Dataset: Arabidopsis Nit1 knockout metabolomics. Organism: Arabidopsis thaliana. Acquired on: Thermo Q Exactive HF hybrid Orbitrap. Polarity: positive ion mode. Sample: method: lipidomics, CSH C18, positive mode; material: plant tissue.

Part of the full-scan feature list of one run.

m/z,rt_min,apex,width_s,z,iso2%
593.4574,3.51,3.8e6,3,1,-
774.5651,3.51,1.9e6,4,-,-
765.4719,3.51,1.8e6,2,1,-
584.4211,3.51,7.7e5,4,-,-
816.5384,3.51,6.2e5,4,-,-
447.3266,3.51,5.4e5,2,-,-
181.1225,3.51,5.4e5,3,-,-
688.4998,3.51,3.4e5,2,-,-
557.4209,3.52,2.9e6,2,1,-
764.5323,3.52,2.7e6,2,1,15
335.2585,3.52,2.1e6,2,-,-
783.5665,3.52,2.0e6,2,1,-
306.2794,3.52,1.7e6,2,1,-
304.2639,3.52,1.4e6,3,-,-
298.3108,3.52,1.2e6,2,1,-
720.4983,3.52,1.2e6,2,1,6
794.5348,3.52,9.9e5,3,1,-
505.3900,3.52,7.5e5,2,2,-
307.2271,3.52,5.2e5,2,-,-
427.7813,3.52,4.7e5,2,2,-
763.5170,3.52,4.6e5,3,-,-
441.3345,3.52,3.8e5,3,-,-
824.5803,3.52,3.5e5,3,1,-
832.5710,3.52,2.5e6,2,1,13
337.2741,3.52,2.0e6,3,1,-
755.5358,3.52,1.4e6,2,1,-
787.4537,3.52,1.4e6,3,1,-
1060.3473,3.52,3.3e5,2,-,-
301.1413,3.54,3.4e6,3,1,-
813.5135,3.54,3.4e6,2,1,14
413.2666,3.54,3.2e6,2,1,-
312.3264,3.54,2.9e6,2,1,-
368.4255,3.54,2.1e6,2,1,-
415.3575,3.54,1.7e6,2,1,-
728.4872,3.54,8.4e5,3,-,-
800.5809,3.54,8.3e5,3,1,-
483.3771,3.54,6.7e5,2,2,-
780.4815,3.54,5.8e5,2,-,-
789.5118,3.54,4.1e5,2,-,-
423.3086,3.54,4.0e5,2,-,-
1060.0961,3.54,3.7e5,3,-,-
758.4980,3.54,6.3e5,2,-,-
885.6046,3.54,5.7e5,4,-,-
770.5333,3.55,7.8e5,3,-,-
479.3739,3.55,6.6e5,2,1,-
856.6057,3.55,5.4e5,4,-,-
461.3642,3.55,4.2e5,2,-,-
228.1963,3.55,4.2e5,2,-,-
187.6235,3.56,1.4e6,3,-,-
409.3793,3.56,7.3e5,2,-,-
187.8742,3.56,6.5e5,2,-,-
806.5362,3.57,1.3e6,2,1,-
772.5493,3.57,1.3e6,3,1,-
884.6019,3.57,1.1e6,4,-,-
408.7735,3.57,9.1e5,3,2,-
187.6288,3.57,8.8e5,3,-,-
441.7966,3.57,6.8e5,3,2,-
882.5876,3.57,6.4e5,3,-,-
187.8795,3.57,4.0e5,2,-,-
420.7737,3.57,3.5e5,2,-,-
954.6156,3.57,3.9e6,2,1,18
335.2583,3.57,3.8e6,2,1,-
307.2271,3.57,3.1e6,2,1,-
231.6494,3.57,2.7e6,2,-,-
567.4414,3.57,2.3e6,2,1,-
231.8926,3.57,2.2e6,2,-,-
947.5131,3.57,1.8e6,3,1,24
953.5971,3.57,1.8e6,2,-,-
231.9001,3.57,1.4e6,2,-,-
747.5031,3.57,1.2e6,2,-,-
816.5394,3.57,1.1e6,2,1,-
232.8805,3.57,9.5e5,3,2,-
754.5003,3.57,8.8e5,1,-,-
782.5332,3.57,8.4e5,2,-,-
764.5302,3.57,8.4e5,1,-,-
840.5443,3.57,7.6e5,2,1,-
729.4943,3.57,6.8e5,2,-,-
685.4418,3.57,6.5e5,2,1,-
232.8880,3.57,5.7e5,3,-,-
233.1314,3.57,5.0e5,3,-,-
304.2125,3.57,4.9e5,3,-,-
714.5075,3.57,4.2e5,2,-,-
828.5377,3.58,1.4e6,2,1,-
788.5458,3.58,8.6e5,3,1,-
494.3847,3.58,4.6e5,3,-,-
662.4769,3.58,3.8e5,3,-,-
364.3578,3.59,1.7e6,3,1,-
141.0006,3.59,3.6e6,22,-,-
700.4928,3.59,5.6e5,2,1,-
812.5057,3.60,1.4e6,3,1,-
436.3426,3.61,3.0e6,5,1,5
413.2667,3.61,2.2e6,5,1,6
473.3186,3.61,1.7e6,2,1,-
280.2638,3.61,1.1e6,2,1,-
366.2644,3.61,9.2e5,24,-,-
794.5338,3.61,7.8e5,3,1,-
324.3265,3.61,4.0e5,2,-,-
560.4238,3.61,3.9e5,2,-,-
597.4135,3.62,2.4e6,2,1,8
592.4579,3.62,1.5e6,2,1,-
395.3677,3.62,1.4e6,2,1,-
796.5475,3.62,1.0e6,2,1,-
567.4205,3.62,8.0e5,2,-,-
1171.8367,3.62,5.3e5,2,1,-
756.5545,3.62,4.3e5,2,1,-
812.5443,3.62,3.9e5,3,1,-
595.4729,3.62,4.2e6,2,1,12
789.4692,3.62,4.0e6,2,1,12
845.5039,3.62,1.2e6,2,1,-
842.5553,3.62,1.1e6,4,1,16
811.4545,3.62,9.7e5,3,1,-
816.5396,3.62,8.4e5,2,-,-
443.3505,3.62,6.6e5,2,1,-
385.3469,3.62,4.9e5,2,-,-
463.3793,3.62,4.4e5,2,-,-
708.4613,3.63,2.7e6,2,1,12
806.5085,3.63,1.8e6,3,1,15
694.5030,3.63,1.0e6,2,1,-
840.5444,3.63,7.3e5,3,-,-
770.4868,3.63,5.7e5,3,-,-
808.5503,3.63,5.6e5,2,1,-
730.4428,3.63,4.3e5,3,1,-
420.7733,3.64,5.3e5,3,2,-
301.1413,3.65,2.8e6,5,1,-
214.0804,3.65,1.3e6,19,-,-
680.5110,3.65,1.3e6,2,1,-
790.5542,3.65,7.9e5,4,1,-
955.5923,3.65,5.5e5,4,1,-
583.4371,3.65,5.4e5,3,1,-
685.4662,3.65,5.3e5,2,-,-
708.5421,3.65,3.7e5,2,-,-
545.4575,3.66,2.5e6,2,1,-
822.5140,3.66,1.7e6,2,1,-
131.1626,3.66,1.3e6,5,-,-
827.4697,3.66,1.2e6,2,1,-
805.4876,3.66,7.1e5,2,-,-
804.5397,3.66,5.0e5,2,1,39
849.4515,3.66,3.8e5,2,1,-
794.5327,3.67,1.0e6,3,1,-
479.3740,3.67,3.8e5,2,-,-
950.6369,3.68,2.7e6,2,1,-
832.5261,3.68,2.5e6,3,1,13
675.6775,3.68,2.0e6,2,1,13
455.3502,3.68,1.4e6,2,1,-
776.5239,3.68,1.3e6,3,1,-
788.5439,3.68,1.2e6,3,1,-
688.4923,3.68,1.0e6,3,1,-
156.1134,3.68,8.9e5,24,-,-
383.4001,3.68,8.9e5,3,1,-
382.3797,3.68,7.0e5,2,1,-
837.4807,3.68,6.7e5,3,1,-
476.3297,3.68,5.4e5,2,-,-
810.5266,3.68,3.7e5,2,-,-
571.4367,3.68,1.3e6,2,1,-
848.5308,3.68,1.1e6,3,1,-
853.4856,3.68,5.9e5,3,1,-
214.0742,3.68,5.6e5,29,-,-
771.4460,3.68,4.8e5,3,1,-
381.2986,3.68,4.2e5,4,-,-
831.5026,3.68,4.0e5,3,-,-
850.5969,3.69,2.7e6,3,1,18
957.5561,3.69,2.6e6,2,1,18
571.4731,3.69,1.6e6,2,1,-
952.5994,3.69,1.2e6,2,1,-
796.5468,3.69,1.2e6,3,1,-
300.1450,3.69,1.1e6,35,-,-
425.8019,3.69,9.1e5,4,2,-
874.5587,3.69,8.4e5,3,1,10
845.5031,3.69,7.0e5,3,1,-
337.2742,3.69,5.3e5,2,-,-
800.5437,3.69,4.9e5,2,-,-
730.5026,3.69,4.1e5,2,-,-
890.5888,3.69,3.8e5,3,-,-
589.4836,3.70,4.2e6,2,1,11
786.5733,3.70,2.9e6,2,1,12
798.5654,3.70,1.8e6,5,-,-
714.5080,3.70,1.6e6,2,1,12
805.4604,3.70,1.2e6,2,1,-
800.5805,3.70,9.7e5,4,1,-
789.5096,3.70,7.3e5,3,1,-
607.4945,3.70,6.0e5,2,1,-
187.0578,3.70,5.8e5,23,-,-
769.5467,3.70,4.8e5,2,-,-
814.6031,3.70,4.3e5,2,1,-
395.3676,3.70,4.2e5,4,-,-
754.4994,3.70,3.8e5,2,-,-
758.4986,3.70,2.7e6,3,1,12
787.4999,3.70,1.7e6,3,1,-
569.4578,3.70,1.4e6,4,1,-
763.4539,3.70,1.2e6,4,1,-
782.5392,3.70,8.9e5,3,1,-
793.4875,3.70,7.5e5,2,1,-
435.3475,3.70,7.5e5,2,-,-
741.4717,3.70,6.2e5,3,1,-
806.5576,3.70,3.7e5,2,1,-
308.2077,3.70,3.5e5,16,-,-
786.5048,3.71,1.2e6,2,-,-
702.2148,3.72,2.0e6,2,1,50
259.1477,3.72,4.0e5,7,-,-
324.2174,3.73,4.0e6,16,1,-
163.1331,3.73,1.6e6,45,-,-
784.5501,3.73,1.4e6,4,1,-
474.4312,3.73,1.3e6,2,1,-
799.5690,3.73,7.9e5,6,-,-
130.0653,3.73,6.8e5,2,-,-
258.0979,3.73,5.2e5,16,-,-
492.4054,3.73,3.4e5,10,-,-
815.5279,3.73,3.3e5,3,-,-
533.4332,3.73,3.3e5,2,-,-
863.4966,3.74,3.4e6,2,1,19
885.4779,3.74,1.2e6,2,1,-
790.5506,3.74,6.5e5,2,-,-
599.4681,3.74,4.8e5,2,-,-
505.4008,3.74,4.3e5,3,-,-
886.5728,3.74,3.9e5,2,-,-
538.4476,3.74,3.6e5,2,-,-
810.5661,3.74,3.5e5,6,1,-
730.5028,3.74,1.6e6,2,1,-
159.0113,3.74,5.4e5,24,-,-
194.1215,3.74,3.4e5,13,-,-
403.3002,3.75,1.3e6,3,1,-
459.3629,3.75,3.5e5,4,-,-
857.5192,3.76,3.1e6,2,-,-
879.5012,3.76,2.3e6,3,1,14
684.4308,3.76,8.7e5,4,1,8
646.4452,3.76,5.1e5,2,-,-
533.4147,3.76,5.0e5,5,1,-
901.4833,3.76,4.1e5,3,1,-
583.4373,3.76,4.0e5,3,1,-
137.8537,3.76,3.8e5,4,-,-
772.5501,3.77,2.9e6,3,1,-
409.3294,3.77,2.4e6,2,1,-
726.5083,3.77,1.6e6,4,1,-
808.5506,3.77,1.3e6,5,1,-
404.3740,3.77,1.3e6,2,1,-
387.3474,3.77,1.0e6,3,1,-
567.4210,3.77,9.9e5,4,-,-
613.4271,3.77,9.7e5,4,1,-
389.1348,3.77,7.8e5,2,-,-
776.5816,3.77,7.1e5,2,1,-
832.6072,3.77,5.8e5,2,1,-
816.5383,3.77,5.5e5,5,1,-
860.6008,3.77,4.3e5,4,1,-
389.7549,3.77,4.3e5,2,-,-
778.5029,3.77,4.0e5,2,1,-
667.4322,3.77,3.4e5,3,-,-
337.2742,3.77,3.7e6,2,1,-
306.2795,3.77,2.4e6,2,1,-
757.5513,3.77,1.2e6,2,1,-
722.5137,3.77,1.1e6,2,1,-
785.5839,3.77,9.5e5,3,1,-
431.3524,3.77,6.7e5,2,1,-
784.5140,3.77,5.9e5,3,-,-
580.4583,3.78,3.0e6,2,1,7
383.3678,3.78,2.8e6,2,1,-
404.7786,3.78,6.9e5,3,2,-
242.1210,3.78,5.4e5,34,-,-
766.5482,3.79,1.4e6,2,1,-
776.5232,3.79,1.3e6,4,1,25
796.5499,3.79,9.1e5,2,1,-
784.4824,3.79,6.9e5,2,1,-
1147.8371,3.79,6.6e5,2,1,26
820.5219,3.79,5.2e5,2,-,-
408.7736,3.79,4.1e5,3,2,-
429.7969,3.79,4.1e5,2,-,-
585.4123,3.79,3.5e6,3,1,7
559.4370,3.79,1.5e6,2,1,-
734.4991,3.79,1.1e6,2,1,-
545.4574,3.79,9.0e5,3,1,-
957.5570,3.79,7.9e5,2,1,-
759.4452,3.79,7.8e5,2,1,-
209.0811,3.79,5.1e5,8,-,-
506.4216,3.79,4.0e5,5,1,-
191.0706,3.79,3.8e5,11,-,-
464.3741,3.80,9.0e5,8,1,-
724.4917,3.80,6.6e5,2,1,-
739.4574,3.80,5.2e5,2,-,-
952.5999,3.80,4.8e5,2,-,-
228.1052,3.80,4.5e5,34,-,-
129.1024,3.80,4.3e5,16,-,-
782.4983,3.81,1.2e6,3,1,-
131.1626,3.81,1.1e6,10,-,-
765.4697,3.81,4.6e5,3,-,-
144.1749,3.81,3.7e5,16,-,-
632.3959,3.82,7.7e5,3,1,-
571.4732,3.82,6.8e5,4,1,-
441.2981,3.82,6.6e5,4,1,-
722.4776,3.82,5.6e5,3,1,-
302.1448,3.82,4.0e5,4,-,-
795.5036,3.82,3.7e5,2,-,-
760.5138,3.82,1.1e6,3,1,-
804.5395,3.82,4.7e5,2,1,-
188.1275,3.83,1.2e6,3,-,-
884.5557,3.83,8.5e5,2,1,27
188.1329,3.83,8.0e5,3,-,-
949.5302,3.83,7.8e5,2,-,-
813.5131,3.83,7.0e5,2,1,27
188.3783,3.83,5.1e5,3,-,-
188.3836,3.83,3.3e5,3,-,-
214.0778,3.84,1.3e6,23,-,-
956.6317,3.84,1.1e6,2,-,-
233.3847,3.84,4.3e5,2,-,-
214.0742,3.84,4.3e5,7,-,-
1004.5501,3.84,4.0e5,2,-,-
214.1467,3.84,3.4e5,9,-,-
588.4714,3.85,3.0e6,2,-,-
710.4779,3.85,1.2e6,3,-,-
232.1460,3.85,6.3e5,2,-,-
820.5549,3.85,4.2e5,2,-,-
232.1530,3.85,3.8e5,2,-,-
799.5679,3.85,3.7e5,2,-,-
816.5773,3.85,3.6e5,2,-,-
232.3969,3.85,3.3e5,2,-,-
785.4573,3.85,1.2e6,2,-,-
420.7736,3.85,4.5e5,2,-,-
791.5410,3.86,4.1e6,3,-,-
818.5549,3.86,2.4e6,2,-,-
602.4766,3.87,2.9e6,3,-,-
834.6135,3.87,2.1e6,3,-,-
489.3572,3.87,1.6e6,3,-,-
835.6053,3.87,1.0e6,2,-,-
337.2640,3.87,8.2e5,2,-,-
764.9164,3.87,3.4e6,3,1,-
309.2425,3.87,2.4e6,3,-,-
469.2802,3.87,1.5e6,3,-,-
146.3637,3.88,3.4e6,3,-,-
764.1665,3.88,2.5e6,2,-,-
333.2425,3.88,2.4e6,3,-,-
515.3737,3.88,2.0e6,3,-,-
353.2689,3.88,1.9e6,3,-,-
146.6110,3.88,1.9e6,3,-,-
128.0621,3.88,1.8e6,3,-,-
146.6144,3.88,1.1e6,3,-,-
461.3262,3.88,1.1e6,3,-,-
131.0855,3.88,7.6e5,3,-,-
191.8817,3.88,6.7e5,2,-,-
304.2099,3.89,2.6e6,3,-,-
475.3424,3.89,1.8e6,3,-,-
233.1902,3.89,2.9e6,3,-,-
337.2741,3.89,2.6e6,4,-,-
261.2216,3.89,7.8e5,3,-,-
129.0698,3.89,7.5e5,3,-,-
215.0883,3.91,8.0e5,7,-,-
195.1381,3.91,1.8e6,2,-,-
775.5370,3.94,2.5e6,3,1,-
757.5269,3.94,1.2e6,2,-,-
153.3715,3.94,7.3e5,2,-,-
238.9080,3.94,3.2e6,3,-,-
710.4766,3.94,2.3e6,5,1,-
153.3680,3.94,1.2e6,3,-,-
419.3161,3.95,1.0e6,9,-,-
376.3423,3.95,3.5e5,3,-,-
982.6472,3.96,2.6e6,2,1,-
159.0305,3.96,7.3e5,2,-,-
208.6313,3.97,1.3e6,2,-,-
630.5103,3.97,9.6e5,3,-,-
216.0949,3.97,8.9e5,3,-,-
208.8823,3.97,6.3e5,2,-,-
752.5314,3.98,2.1e6,3,1,-
462.3945,3.98,1.9e6,2,-,-
447.2511,3.98,6.2e5,3,-,-
190.1304,3.98,4.1e6,3,-,-
142.8690,3.98,2.9e6,3,-,-
190.3755,3.98,2.7e6,3,-,-
415.2249,3.98,2.0e6,3,-,-
830.5930,3.98,1.9e6,3,1,-
143.1162,3.98,1.8e6,3,-,-
190.3810,3.98,1.7e6,4,-,-
311.2583,3.98,1.5e6,3,-,-
185.8683,3.98,1.4e6,3,-,-
445.3681,3.98,1.4e6,2,-,-
465.2617,3.98,1.2e6,3,-,-
143.1198,3.98,1.2e6,3,-,-
185.8735,3.98,1.0e6,3,-,-
507.2729,3.98,9.4e5,2,-,-
186.1193,3.98,6.0e5,3,-,-
304.2157,3.98,4.5e5,5,-,-
391.2247,3.98,4.2e5,3,-,-
186.1240,3.98,4.1e5,3,-,-
190.6314,3.98,3.8e5,3,-,-
608.5258,3.98,3.3e5,3,-,-
716.5252,3.99,3.8e5,2,-,-
670.4696,3.99,3.4e5,2,-,-
760.1406,3.99,3.3e5,2,-,-
424.7937,4.01,3.2e6,2,2,-
725.4771,4.01,1.1e6,3,-,-
341.3056,4.01,5.1e5,2,-,-
790.5479,4.01,3.9e6,4,1,-
765.4714,4.01,3.9e6,6,1,-
787.5244,4.01,1.8e6,4,-,-
433.3319,4.01,1.2e6,4,-,-
429.3733,4.01,7.7e5,3,-,-
774.5634,4.01,6.8e5,3,-,-
212.6326,4.01,5.1e5,2,-,-
366.3735,4.02,2.4e6,3,1,-
885.5532,4.02,6.5e5,1,-,-
1079.5973,4.02,6.3e5,2,1,-
924.5202,4.02,5.6e5,2,-,-
919.5588,4.02,4.0e5,3,-,-
184.1196,4.03,1.6e6,3,-,-
